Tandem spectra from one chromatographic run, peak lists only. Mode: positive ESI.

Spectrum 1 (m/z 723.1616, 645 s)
87.0440 83
117.0900 59
175.1322 47
233.1762 45
283.2630 65
313.2002 30
325.2194 55
383.2552 34
409.2697 32
447.2909 39
495.3223 36
505.3324 40
563.3720 52
685.4369 59
686.4543 43
720.6533 48
721.5105 67
721.5662 36
721.6426 42
723.1639 100

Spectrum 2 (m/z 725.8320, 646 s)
81.0321 3
87.0439 4
99.0804 3
117.0899 5
175.1348 3
200.1208 2
244.1641 3
247.8297 2
267.1784 3
302.2061 2
325.2140 2
344.9004 2
409.2673 2
438.2902 3
447.2947 3
496.3262 2
679.4672 3
685.4360 6
686.4387 3
706.1551 2
706.4759 3
723.1633 4
723.4990 8
723.5886 2
723.8396 10
724.1776 13
724.2405 2
725.8305 100

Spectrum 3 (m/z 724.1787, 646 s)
81.0308 26
87.0443 44
117.0907 47
215.1454 38
286.8651 31
325.2164 23
389.2604 28
438.2915 27
447.2878 29
467.3101 42
496.3298 31
563.3733 37
621.4134 43
679.4528 39
685.4395 95
686.4326 43
706.1531 42
718.8354 27
721.5103 36
721.5816 34
721.8416 29
722.5095 29
724.1773 100

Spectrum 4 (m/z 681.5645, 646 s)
282.2767 4
337.1047 43
338.1136 9
365.1354 100
366.1376 29
367.1435 6
632.4333 6
666.6309 5
678.4160 21
679.4510 5
679.5333 5
681.5629 88

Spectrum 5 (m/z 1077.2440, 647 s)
87.0430 5
99.0786 3
313.1967 2
429.2827 2
505.3417 3
1025.7087 2
1052.7440 3
1053.2314 3
1053.7184 3
1073.2527 7
1073.7463 10
1074.2610 18
1074.7661 6
1075.2728 16
1075.5631 2
1075.6322 2
1075.7285 55
1077.2504 100

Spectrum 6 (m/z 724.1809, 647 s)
81.0291 23
87.0445 40
99.0790 22
117.0904 48
229.1416 23
233.1730 24
305.8671 23
364.2506 30
389.2516 24
447.2947 43
496.3313 28
505.3398 27
545.3628 23
621.4127 25
679.4614 23
685.4326 76
686.4512 33
721.5010 27
724.1823 100

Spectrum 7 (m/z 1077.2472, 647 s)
87.0442 10
203.1327 3
621.4142 3
737.5013 5
853.6211 3
1053.2111 4
1053.7118 3
1073.2446 17
1073.7598 11
1074.2551 11
1074.6674 3
1074.7727 10
1075.2904 11
1075.7219 62
1077.2491 100

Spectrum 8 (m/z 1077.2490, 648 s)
87.0452 4
117.0912 2
145.0903 2
175.1329 3
273.1851 2
389.2555 2
563.8978 2
621.4229 2
737.5009 2
795.5469 3
1053.2482 2
1053.7153 3
1073.2482 7
1073.7557 8
1074.2670 19
1074.4766 2
1074.7772 14
1075.2755 10
1075.5677 4
1075.7288 43
1077.2495 100

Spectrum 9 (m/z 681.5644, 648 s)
282.2816 5
337.1032 33
365.1378 100
366.1413 20
439.1986 4
678.4122 14
679.4621 7
679.5718 6
681.5649 91

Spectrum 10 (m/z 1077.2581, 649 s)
87.0446 2
99.0783 2
261.1631 2
341.1959 1
476.8338 2
563.3931 2
679.4669 1
682.4745 1
737.5104 2
795.5577 2
796.5457 2
853.5913 2
912.6104 1
912.6423 1
913.6445 1
969.6702 2
989.6781 2
1052.7196 2
1053.2195 2
1055.7101 1
1067.5297 1
1073.7551 5
1074.2817 6
1074.7775 8
1075.2841 6
1075.4103 1
1075.7303 29
1077.2556 100

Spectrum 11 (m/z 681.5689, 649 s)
85.0665 4
337.1045 43
338.1064 14
365.1376 100
366.1440 22
678.4105 9
679.4211 8
681.5648 80

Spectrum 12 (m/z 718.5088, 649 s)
81.0320 30
99.0819 53
101.0968 30
117.0926 100
157.1250 37
175.1333 50
244.1682 44
247.8296 68
267.1825 48
283.2652 32
302.7153 32
305.8783 64
325.2211 62
331.2221 31
380.7487 29
389.2510 43
409.2657 45
437.3003 29
447.2907 64
467.3129 56
505.3379 45
525.3499 30
554.3704 48
563.3808 42
621.4382 46
622.4204 30
679.4667 65
715.4796 35

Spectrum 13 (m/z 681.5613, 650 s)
337.1051 33
338.1068 9
365.1355 70
366.1404 15
367.1453 3
439.1963 5
678.4077 6
679.4142 4
679.4576 4
679.5872 3
681.5649 100

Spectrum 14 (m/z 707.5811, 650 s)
108.0869 4
117.0929 4
175.1262 5
186.1226 4
215.1451 4
247.8343 4
291.2187 4
337.1118 4
365.0785 4
365.1375 74
366.1408 16
367.1442 5
389.2588 5
438.3039 5
466.8766 3
612.9186 4
621.4172 5
679.4592 3
704.4777 6
704.6263 4
704.9836 9
705.1642 4
705.3013 4
705.4601 14
705.8052 15
705.9854 5
707.5819 100

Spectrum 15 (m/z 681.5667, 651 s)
337.1048 45
338.1073 13
365.1354 87
366.1405 25
367.1407 5
401.2628 3
678.4105 15
679.4189 7
679.5464 4
679.5806 4
681.5650 100

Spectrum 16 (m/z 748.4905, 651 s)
157.1072 11
186.1290 7
309.2811 33
337.1043 7
394.2556 8
415.9501 8
615.6012 10
676.5795 36
677.5863 22
678.4654 7
678.5807 8
725.1374 10
725.5024 93
725.8332 100
726.1656 99
726.4957 35
726.7737 8
726.8484 12
733.5684 8
744.4867 36
744.8362 15
745.1823 19
745.4948 12
745.5588 12
745.5978 15
746.4977 16
746.6292 9
746.8815 8

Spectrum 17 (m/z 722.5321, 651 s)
81.0306 47
117.0906 89
175.1329 49
186.1277 70
267.1765 46
305.8728 63
313.1979 56
325.2237 58
380.2509 49
389.2514 62
409.2682 72
438.2890 100
447.2937 87
467.3076 77
467.8132 47
496.3342 82
496.8371 74
505.3373 61
525.3492 75
554.3804 58
563.3763 48
621.4219 79
679.4596 79
685.4338 60
718.5049 49

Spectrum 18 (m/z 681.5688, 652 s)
337.1063 41
338.1065 14
365.1359 94
366.1394 24
367.1395 4
401.2622 4
678.4100 12
678.5912 4
679.4308 7
679.4626 9
679.5866 9
681.5648 100

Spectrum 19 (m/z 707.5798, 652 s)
108.0847 6
115.0740 3
117.0903 4
175.1351 3
195.8022 3
286.8642 3
337.1022 5
345.2404 3
365.0912 3
365.1370 50
366.1421 12
447.2922 4
496.3262 4
505.3393 4
526.3900 3
621.5963 3
679.4533 4
704.4769 9
704.6176 3
704.8919 3
704.9850 3
705.1684 3
705.4353 7
705.5311 4
705.6855 3
705.8074 7
706.0007 4
707.5792 100

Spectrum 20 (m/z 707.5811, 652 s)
87.0432 4
101.0938 3
108.0855 2
117.0933 6
157.1177 2
166.1265 2
175.1348 5
203.1350 2
226.9543 3
233.1725 3
247.8300 2
286.8645 2
337.1098 3
365.1377 46
366.1378 8
367.1879 2
447.3060 2
563.3760 3
704.1556 3
704.4777 6
704.9782 4
705.4586 7
705.5981 4
705.8018 12
707.5806 100

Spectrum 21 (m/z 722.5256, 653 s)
99.0818 59
117.0891 70
157.1226 56
175.1338 41
186.1258 39
233.1748 68
247.8323 43
267.1782 53
291.2159 39
305.8729 42
325.2206 61
331.2082 42
371.2376 68
380.2452 53
380.7517 63
389.2541 63
409.2638 67
438.2888 100
447.2952 60
467.3126 75
496.3302 64
505.3414 72
525.3462 62
563.3809 52
621.4154 60
679.4605 84
685.4414 44
719.4937 42

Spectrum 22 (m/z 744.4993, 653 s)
87.0438 8
117.0889 9
226.9518 11
296.1986 14
309.2838 22
324.8852 10
327.2264 14
455.3166 9
466.3026 8
504.3338 7
676.5908 17
677.6056 11
725.1573 8
725.5000 100
725.7399 7
725.8346 73
726.1132 10
726.1666 44
726.5327 9
726.8363 7
740.8564 9
741.5120 12
741.6376 9
741.9955 10
742.5139 18
742.6049 10
742.8469 29
744.4984 67

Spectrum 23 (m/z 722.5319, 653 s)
81.0312 34
99.0809 42
101.0965 38
117.0918 76
175.1332 35
233.1720 33
244.1682 54
267.1773 33
273.1888 39
286.8583 43
305.8677 34
325.2180 52
389.2526 52
409.2617 56
409.7735 39
438.2829 48
447.2933 100
467.3089 36
496.3303 47
505.3327 37
525.3535 33
554.3723 44
563.3799 56
583.3931 34
621.4220 36
679.4567 69
685.4333 41
718.1739 39

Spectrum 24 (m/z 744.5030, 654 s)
81.0277 5
203.1296 5
226.9531 6
309.2794 17
327.2267 10
331.2240 5
337.1013 9
403.2607 5
610.4942 6
676.5860 9
706.6518 5
724.7872 6
725.4985 65
725.8320 77
726.1678 37
726.5179 25
740.5946 6
740.8362 6
741.4891 9
741.5635 9
741.6088 5
741.9737 5
742.5063 11
742.5621 8
742.6027 6
742.8491 17
744.4990 100

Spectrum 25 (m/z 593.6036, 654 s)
282.2811 5
309.3273 22
310.3109 100
311.3173 21
327.3351 19
328.3376 7
590.3967 10
591.3755 9
593.6054 32

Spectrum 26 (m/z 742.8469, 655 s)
87.0441 85
99.0799 33
102.0982 30
203.1184 34
229.1372 29
309.2781 51
324.8862 35
327.2243 31
358.1871 34
485.3401 36
609.4814 86
610.4888 76
676.5844 45
676.6191 48
677.6183 39
725.4958 92
725.8265 86
726.1614 73
728.2814 40
739.5262 45
739.5990 41
740.5948 35
741.1945 43
742.8579 100

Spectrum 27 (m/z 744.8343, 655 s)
81.0301 7
87.0433 19
117.0905 8
203.1238 13
273.1874 9
309.2802 12
315.2050 7
327.2298 13
337.1030 6
609.4987 14
610.4973 7
661.4572 7
676.6051 7
725.1364 7
725.4973 76
725.8347 100
726.1649 58
726.4975 39
726.8651 7
741.1385 7
741.5193 7
741.5536 10
742.2061 8
742.5017 44
742.8492 49
743.1774 50
744.8352 99

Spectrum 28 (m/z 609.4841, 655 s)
87.0428 11
102.0627 7
165.0878 6
176.1364 7
220.1386 5
226.9581 12
229.1413 7
241.1058 7
244.1688 6
327.2246 70
328.1928 5
328.2330 18
337.1164 7
338.1043 8
366.1318 5
406.9614 6
524.7184 7
561.1705 5
572.2316 5
593.1877 6
606.1592 5
606.3097 5
606.3945 8
606.5443 7
607.4326 5
609.4826 100

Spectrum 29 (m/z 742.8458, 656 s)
87.0453 79
117.0904 34
309.2805 94
337.1125 42
456.3190 24
535.6551 25
582.3886 26
609.4866 51
687.1532 29
697.6990 24
725.5054 86
725.8358 86
726.1801 46
739.5284 60
739.5927 80
740.1964 29
740.6090 28
740.8632 33
741.1816 56
742.8434 100

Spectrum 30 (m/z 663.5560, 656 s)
87.0490 3
101.0761 5
106.9671 3
185.8983 3
204.1561 3
226.9548 4
228.9547 3
252.9699 5
256.1992 4
261.7149 3
296.8625 3
309.2801 6
310.2828 6
311.2895 9
312.2985 3
353.3133 3
365.1414 4
429.2899 3
433.0175 3
487.3258 4
551.3722 3
559.8642 3
655.3782 3
661.4595 24
661.5482 3
661.7375 4
661.7905 13
663.5549 100

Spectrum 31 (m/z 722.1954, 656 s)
99.0806 77
117.0906 78
186.1266 48
215.1445 49
244.1691 55
247.8331 73
267.1757 67
305.8712 67
306.2083 47
325.2181 68
331.2206 42
344.8969 44
363.9202 53
389.2545 71
409.2632 74
438.2924 59
447.2939 85
467.3066 65
467.8130 60
496.3316 78
496.8345 49
505.3355 74
525.3572 68
554.3696 48
563.3773 70
621.4151 80
679.4615 100
680.4714 51

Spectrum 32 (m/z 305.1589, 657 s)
89.0626 4
114.0623 4
205.0062 4
212.2397 14
224.2291 3
224.8669 5
275.0888 4
303.0980 5
303.1402 4
305.1596 100

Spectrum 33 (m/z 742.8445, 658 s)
87.0442 55
99.0801 13
101.0721 15
117.0896 18
175.1344 15
200.1216 31
203.1299 13
258.1764 15
313.2017 13
315.8680 13
324.8760 14
401.2279 17
429.2913 19
533.3344 12
725.4967 52
725.8382 50
739.5019 24
739.5994 21
739.8593 11
740.1723 13
740.8476 26
741.1934 19
742.8408 100

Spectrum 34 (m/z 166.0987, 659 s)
124.0874 96
125.0728 14
126.0759 6
148.0912 6
166.0972 100

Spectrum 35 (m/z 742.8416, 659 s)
81.0296 18
87.0450 100
101.0964 12
200.1226 14
258.1621 12
273.2107 15
341.1905 13
401.2393 17
720.6902 12
725.5001 33
725.8267 55
726.1878 14
739.4964 16
739.6249 14
740.8221 14
740.8772 17
741.1942 21
742.8434 52

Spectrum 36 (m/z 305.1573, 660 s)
80.0524 3
92.0573 2
113.0561 2
191.1945 2
203.9266 2
212.2353 3
213.2433 2
243.2847 2
244.0204 3
247.0973 3
265.1191 2
302.6822 2
303.1429 3
305.1560 100

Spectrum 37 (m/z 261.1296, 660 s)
90.9766 6
95.0844 2
119.0847 2
135.0760 3
144.0685 2
192.9020 2
195.0725 2
241.2714 2
245.1524 2
261.1334 100

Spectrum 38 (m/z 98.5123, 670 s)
77.9974 5
86.0088 7
87.0047 86
96.0096 100
97.0100 14

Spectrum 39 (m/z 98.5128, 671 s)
87.0038 100
88.0045 6
90.9483 10
96.0098 86
97.0087 9

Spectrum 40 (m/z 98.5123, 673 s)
86.0072 6
87.0046 100
88.9534 4
90.9445 6
96.0099 75
97.0094 12

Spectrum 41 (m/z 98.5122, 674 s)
79.0016 6
87.0043 100
89.9593 5
95.0120 10
96.0095 61
97.0105 9

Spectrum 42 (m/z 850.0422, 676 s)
105.0346 10
153.9839 6
168.9480 6
212.9160 9
247.9403 6
391.9242 6
563.9824 7
581.2624 6
588.0916 5
617.5542 6
623.5454 7
627.9682 5
628.6245 5
657.9742 6
674.6092 6
675.9729 16
684.5871 7
738.5991 8
759.0574 6
760.0580 6
778.0855 6
807.9309 13
807.9968 100
809.0013 16
809.9980 10
825.0780 7
836.5472 7
850.0402 32

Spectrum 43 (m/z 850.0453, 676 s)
105.0355 4
122.0438 5
317.9380 7
431.9494 6
523.9507 6
575.6268 4
675.9818 5
680.0167 4
701.2691 5
735.2742 5
774.5286 5
784.9007 5
796.2063 4
801.3476 5
803.5289 5
808.0002 100
809.0036 22
810.0114 6
814.5317 4
850.0471 48

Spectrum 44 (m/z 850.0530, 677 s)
83.0505 6
116.0178 6
238.9582 5
299.9209 5
317.9323 6
319.9282 5
389.9415 6
451.9627 7
452.9393 5
456.9671 6
471.9571 7
474.9408 5
480.0269 5
563.9667 11
675.9739 17
694.5680 6
695.9851 6
769.6897 5
770.9791 5
771.0382 6
779.5735 5
784.5660 9
796.0312 5
808.0026 100
809.0129 27
809.0699 8
810.0095 6
850.0416 42

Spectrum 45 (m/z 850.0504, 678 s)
227.9267 5
245.9380 13
246.9222 5
411.9409 6
431.9359 6
520.6553 5
543.9723 16
582.1096 5
611.6216 6
635.9556 5
654.6860 5
655.9811 7
675.9894 10
704.8522 5
750.1061 6
757.4009 5
770.8999 6
797.7376 6
800.5855 5
803.5890 5
805.5687 5
807.6428 5
808.0001 100
808.9325 6
809.0167 16
810.0104 8
811.7849 5
850.0427 55

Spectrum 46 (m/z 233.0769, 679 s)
105.0339 89
109.9320 23
109.9699 26
123.9625 27
129.9734 22
152.9402 25
155.9762 20
163.0719 23
163.9185 20
170.9158 41
179.0028 80
187.9258 67
188.9244 93
189.0122 28
191.0561 21
191.9367 22
192.9814 26
193.9332 80
201.9274 46
202.9129 25
203.9489 29
206.9337 47
209.0609 29
209.9463 34
210.9335 42
211.9410 100
215.0259 47
229.9433 44

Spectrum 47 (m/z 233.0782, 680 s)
106.0353 5
136.9323 7
160.8962 6
170.9140 8
172.9539 5
186.9114 9
186.9389 5
188.9264 14
189.9487 6
193.9308 17
194.9501 5
201.9264 21
202.0911 9
204.9457 5
205.0070 6
206.9347 14
209.0389 7
209.0650 19
209.9484 15
210.0647 8
210.9338 6
211.9039 5
211.9397 16
215.0293 7
218.8594 5
228.9623 7
230.9142 11
233.0759 100

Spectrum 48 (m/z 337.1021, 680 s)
98.9835 4
105.0348 3
196.0001 2
207.0331 3
231.8671 2
232.8665 5
242.8646 2
250.8817 6
253.8410 3
268.8903 5
269.8861 2
270.8919 2
273.0367 2
274.8648 2
274.8961 2
279.8421 2
289.8774 2
292.8402 2
311.8477 4
312.8080 3
312.8381 9
314.8796 2
318.8448 2
324.3902 2
329.8396 2
330.8478 26
332.8341 3
337.1064 100

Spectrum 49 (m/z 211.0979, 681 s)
84.9634 5
88.9319 7
95.0473 8
105.0335 67
106.0473 5
121.1036 10
123.0439 5
135.1162 6
149.0605 100
150.0654 20
158.9646 6
160.9068 6
174.0013 5
175.9165 7
178.9221 7
180.9387 6
186.9445 5
188.9264 46
189.9339 6
193.9375 5
198.9642 7
199.9261 7
202.9467 5
204.9736 6
206.9336 5
208.9401 6

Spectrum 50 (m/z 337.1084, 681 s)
98.9836 3
197.0026 2
205.1211 2
220.9903 1
231.8806 2
232.8706 2
237.8568 2
244.8972 2
249.8775 2
250.8868 4
251.0117 2
266.8294 2
267.8918 2
268.8956 4
269.8625 2
277.8808 2
278.8751 2
288.9004 2
302.3065 2
308.9175 2
312.8377 5
313.8095 2
316.8440 2
323.8795 3
330.8474 14
331.8506 2
332.8508 5
337.1041 100

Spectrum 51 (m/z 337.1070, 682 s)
98.9856 6
107.8876 1
115.9576 1
150.9807 1
229.0629 1
232.8731 2
246.8651 1
250.8817 2
267.8491 1
268.8926 1
278.8819 1
281.8880 2
285.8820 1
287.8625 1
294.8212 3
296.8597 1
297.8507 1
304.8777 2
311.8917 1
312.8397 4
313.8488 1
314.8755 2
316.8617 1
316.8964 2
330.8108 1
330.8463 15
335.4146 1
337.1054 100

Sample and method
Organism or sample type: Homo sapiens
Instrument: maXis
Preparation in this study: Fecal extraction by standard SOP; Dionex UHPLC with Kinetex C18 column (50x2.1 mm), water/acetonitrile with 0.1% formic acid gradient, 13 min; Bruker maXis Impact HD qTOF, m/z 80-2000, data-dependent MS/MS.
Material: feces
Title: Danone fermentation study
Tags: fecal, fermentation, fermented foods
Repository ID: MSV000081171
